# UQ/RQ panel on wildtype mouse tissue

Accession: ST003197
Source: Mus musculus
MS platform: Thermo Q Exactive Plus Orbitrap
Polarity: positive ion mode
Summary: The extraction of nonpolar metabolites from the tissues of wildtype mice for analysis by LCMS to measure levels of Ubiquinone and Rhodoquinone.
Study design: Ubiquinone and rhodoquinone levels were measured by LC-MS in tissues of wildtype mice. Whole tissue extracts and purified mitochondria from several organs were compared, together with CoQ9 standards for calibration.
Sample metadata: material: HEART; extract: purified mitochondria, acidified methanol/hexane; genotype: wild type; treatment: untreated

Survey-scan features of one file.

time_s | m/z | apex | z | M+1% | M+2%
393 | 955.774 | 5.0e4 | 1 | 67 | 32
393 | 977.842 | 3.2e4 | 1 | 74 | -
393 | 923.779 | 1.8e4 | - | - | -
393 | 982.802 | 1.5e4 | - | - | -
393 | 664.622 | 5.7e4 | - | - | -
393 | 669.420 | 2.7e4 | - | - | -
393 | 683.640 | 2.6e4 | - | - | -
393 | 881.625 | 1.8e4 | - | - | -
394 | 971.746 | 5.6e4 | 1 | 69 | 39
394 | 698.659 | 3.6e4 | - | - | -
394 | 920.706 | 3.5e4 | - | - | -
394 | 695.637 | 2.6e4 | - | - | -
394 | 682.488 | 2.5e4 | - | - | -
394 | 967.679 | 1.8e4 | - | - | -
394 | 734.740 | 1.6e4 | - | - | -
395 | 609.601 | 2.2e4 | - | - | -
395 | 927.824 | 1.9e4 | - | - | -
396 | 608.617 | 2.7e4 | - | - | -
396 | 953.847 | 2.2e4 | - | - | -
397 | 727.474 | 1.5e4 | - | - | -
397 | 661.508 | 2.6e4 | - | - | -
397 | 625.602 | 1.7e4 | - | - | -
397 | 902.682 | 1.7e4 | - | - | -
398 | 673.537 | 2.0e4 | - | - | -
398 | 733.547 | 1.4e4 | - | - | -
398 | 682.636 | 4.7e4 | - | - | -
398 | 669.429 | 3.7e4 | - | - | -
398 | 645.504 | 2.2e4 | - | - | -
398 | 861.501 | 1.8e4 | - | - | -
398 | 797.526 | 1.5e4 | - | - | -
399 | 665.628 | 2.7e4 | - | - | -
399 | 909.688 | 2.0e4 | - | - | -
399 | 702.517 | 1.9e4 | 1 | 61 | -
400 | 608.601 | 2.1e4 | - | - | -
400 | 836.589 | 1.8e4 | - | - | -
400 | 687.407 | 1.7e4 | - | - | -
400 | 834.606 | 1.6e4 | - | - | -
400 | 883.682 | 1.4e4 | - | - | -
400 | 865.739 | 1.4e4 | - | - | -
400 | 886.807 | 2.9e4 | 1 | 59 | 46
401 | 751.530 | 2.0e4 | - | - | -
401 | 731.505 | 1.5e4 | - | - | -
401 | 930.727 | 3.0e4 | - | - | -
401 | 860.779 | 2.6e4 | 1 | 68 | -
401 | 618.633 | 2.3e4 | - | - | -
401 | 907.678 | 2.2e4 | - | - | -
401 | 951.682 | 2.0e4 | 1 | 66 | -
401 | 975.765 | 1.8e4 | - | - | -
401 | 935.705 | 1.5e4 | - | - | -
402 | 834.765 | 2.3e4 | 1 | 65 | -
402 | 748.543 | 2.1e4 | - | - | -
402 | 727.463 | 2.0e4 | - | - | -
402 | 839.738 | 1.5e4 | - | - | -
403 | 903.724 | 1.5e4 | - | - | -
403 | 854.584 | 1.8e4 | - | - | -
403 | 808.752 | 1.5e4 | - | - | -
404 | 636.598 | 4.1e4 | 1 | 46 | -
404 | 951.857 | 2.8e4 | - | - | -
404 | 702.533 | 2.4e4 | - | - | -
404 | 974.749 | 1.6e4 | - | - | -
405 | 619.425 | 1.5e4 | - | - | -
405 | 783.719 | 1.4e4 | - | - | -
405 | 880.635 | 4.7e4 | 1 | 44 | -
405 | 686.544 | 2.5e4 | - | - | -
405 | 601.470 | 2.2e4 | - | - | -
405 | 836.583 | 1.6e4 | 1 | 85 | -
405 | 705.510 | 1.5e4 | - | - | -
405 | 690.518 | 1.5e4 | - | - | -
406 | 869.713 | 2.3e4 | - | - | -
406 | 604.610 | 2.3e4 | 1 | 44 | -
406 | 911.710 | 1.6e4 | - | - | -
406 | 659.518 | 1.6e4 | - | - | -
406 | 976.835 | 5.4e4 | 1 | 67 | -
406 | 652.632 | 2.8e4 | - | - | -
407 | 922.723 | 2.8e4 | - | - | -
407 | 981.786 | 2.1e4 | - | - | -
407 | 997.764 | 2.1e4 | 1 | 57 | -
407 | 819.601 | 1.5e4 | - | - | -
407 | 735.533 | 1.4e4 | - | - | -
408 | 673.522 | 1.5e4 | - | - | -
408 | 951.830 | 5.7e4 | 1 | 54 | -
408 | 956.768 | 3.1e4 | 1 | 51 | -
409 | 636.586 | 3.6e4 | - | - | -
409 | 930.740 | 1.8e4 | - | - | -
410 | 673.532 | 2.0e4 | - | - | -
410 | 689.528 | 1.8e4 | - | - | -
410 | 751.524 | 1.7e4 | - | - | -
410 | 687.407 | 1.5e4 | - | - | -
412 | 928.843 | 4.1e4 | - | - | -
412 | 656.523 | 1.6e4 | - | - | -
412 | 617.468 | 1.6e4 | - | - | -
412 | 899.777 | 1.5e4 | - | - | -
412 | 811.553 | 1.5e4 | - | - | -
413 | 963.716 | 4.7e4 | 1 | 83 | -
413 | 990.729 | 2.1e4 | 1 | 61 | -
413 | 631.628 | 2.0e4 | - | - | -
413 | 793.594 | 1.8e4 | - | - | -
414 | 601.518 | 2.8e4 | 1 | 32 | -
414 | 751.539 | 1.5e4 | - | - | -
415 | 947.743 | 5.3e4 | 1 | 69 | -
415 | 898.735 | 3.0e4 | - | - | -
415 | 920.712 | 1.9e4 | - | - | -
415 | 894.710 | 1.8e4 | - | - | -
415 | 762.562 | 1.8e4 | - | - | -
415 | 721.497 | 1.7e4 | - | - | -
415 | 917.708 | 1.6e4 | - | - | -
415 | 648.473 | 1.6e4 | - | - | -
416 | 605.411 | 1.8e4 | - | - | -
416 | 967.662 | 1.4e4 | - | - | -
416 | 937.700 | 4.9e4 | 1 | 71 | -
417 | 689.523 | 1.7e4 | - | - | -
417 | 775.579 | 1.7e4 | - | - | -
417 | 811.564 | 1.4e4 | - | - | -
417 | 600.471 | 4.5e4 | - | - | -
417 | 642.512 | 3.3e4 | - | - | -
417 | 700.558 | 2.0e4 | - | - | -
417 | 604.617 | 1.8e4 | - | - | -
417 | 904.848 | 1.6e4 | - | - | -
417 | 693.460 | 1.5e4 | - | - | -
417 | 705.511 | 1.5e4 | - | - | -
417 | 884.251 | 1.4e4 | 1 | 73 | -
418 | 853.171 | 3.1e4 | - | - | -
418 | 658.510 | 3.0e4 | 1 | 59 | -
418 | 748.551 | 2.6e4 | - | - | -
418 | 898.746 | 2.5e4 | - | - | -
418 | 649.441 | 2.3e4 | 1 | 54 | -
418 | 633.644 | 2.1e4 | 1 | 50 | -
418 | 757.465 | 1.9e4 | - | - | -
418 | 957.790 | 1.9e4 | - | - | -
418 | 791.557 | 1.7e4 | - | - | -
418 | 717.563 | 1.7e4 | - | - | -
418 | 619.426 | 1.6e4 | - | - | -
418 | 738.541 | 1.6e4 | - | - | -
418 | 872.720 | 1.5e4 | - | - | -
419 | 616.466 | 3.8e4 | - | - | -
419 | 911.683 | 3.8e4 | - | - | -
419 | 817.455 | 3.7e4 | - | - | -
419 | 723.509 | 3.3e4 | 1 | 37 | -
419 | 854.169 | 2.8e4 | 1 | 81 | 48
419 | 874.265 | 2.6e4 | 1 | 74 | 61
419 | 710.510 | 2.4e4 | - | - | -
419 | 629.502 | 2.1e4 | - | - | -
419 | 666.475 | 1.9e4 | - | - | -
419 | 973.764 | 1.7e4 | - | - | -
419 | 863.628 | 1.7e4 | - | - | -
419 | 733.552 | 1.6e4 | - | - | -
419 | 706.508 | 1.6e4 | - | - | -
419 | 909.680 | 1.5e4 | - | - | -
419 | 935.705 | 1.5e4 | - | - | -
419 | 843.689 | 3.2e4 | - | - | -
419 | 877.813 | 2.2e4 | 1 | 75 | -
419 | 920.700 | 1.8e4 | - | - | -
419 | 790.586 | 1.7e4 | - | - | -
419 | 797.541 | 1.4e4 | - | - | -
420 | 822.759 | 4.7e4 | 1 | 62 | -
420 | 913.685 | 2.1e4 | - | - | -
420 | 927.834 | 2.0e4 | - | - | -
420 | 957.781 | 1.9e4 | 1 | 75 | -
420 | 749.552 | 1.4e4 | - | - | -
421 | 827.714 | 4.5e4 | 1 | 50 | -
421 | 661.505 | 2.2e4 | - | - | -
422 | 893.689 | 2.2e4 | - | - | -
422 | 844.685 | 2.1e4 | - | - | -
422 | 702.532 | 2.8e4 | - | - | -
422 | 835.573 | 2.6e4 | - | - | -
422 | 912.697 | 2.1e4 | - | - | -
422 | 818.473 | 1.8e4 | - | - | -
422 | 886.690 | 1.7e4 | - | - | -
422 | 863.615 | 1.6e4 | - | - | -
422 | 819.597 | 1.6e4 | - | - | -
423 | 640.602 | 4.4e4 | - | - | -
423 | 693.476 | 1.5e4 | - | - | -
423 | 727.458 | 1.5e4 | - | - | -
423 | 814.635 | 1.5e4 | 1 | 68 | -
424 | 758.570 | 1.4e4 | - | - | -
424 | 953.847 | 2.3e4 | - | - | -
424 | 978.858 | 2.0e4 | 1 | 87 | -
424 | 677.484 | 1.7e4 | - | - | -
425 | 714.644 | 3.3e4 | - | - | -
425 | 673.532 | 1.8e4 | - | - | -
426 | 774.586 | 1.7e4 | - | - | -
427 | 715.648 | 2.3e4 | - | - | -
427 | 702.533 | 2.1e4 | 1 | 62 | -
427 | 898.763 | 1.6e4 | - | - | -
427 | 973.753 | 2.0e4 | 1 | 71 | -
427 | 746.553 | 1.6e4 | - | - | -
428 | 618.626 | 2.2e4 | - | - | -
428 | 907.642 | 1.5e4 | - | - | -
428 | 920.700 | 1.5e4 | - | - | -
428 | 674.513 | 1.4e4 | - | - | -
429 | 690.525 | 1.5e4 | - | - | -
430 | 776.788 | 3.8e4 | 1 | 48 | 23
430 | 717.556 | 1.6e4 | - | - | -
430 | 759.759 | 1.6e4 | - | - | -
431 | 781.747 | 2.7e4 | 1 | 64 | -
431 | 702.523 | 2.1e4 | - | - | -
431 | 776.586 | 1.7e4 | - | - | -
431 | 605.416 | 1.6e4 | - | - | -
431 | 914.814 | 1.5e4 | - | - | -
432 | 858.665 | 1.7e4 | - | - | -
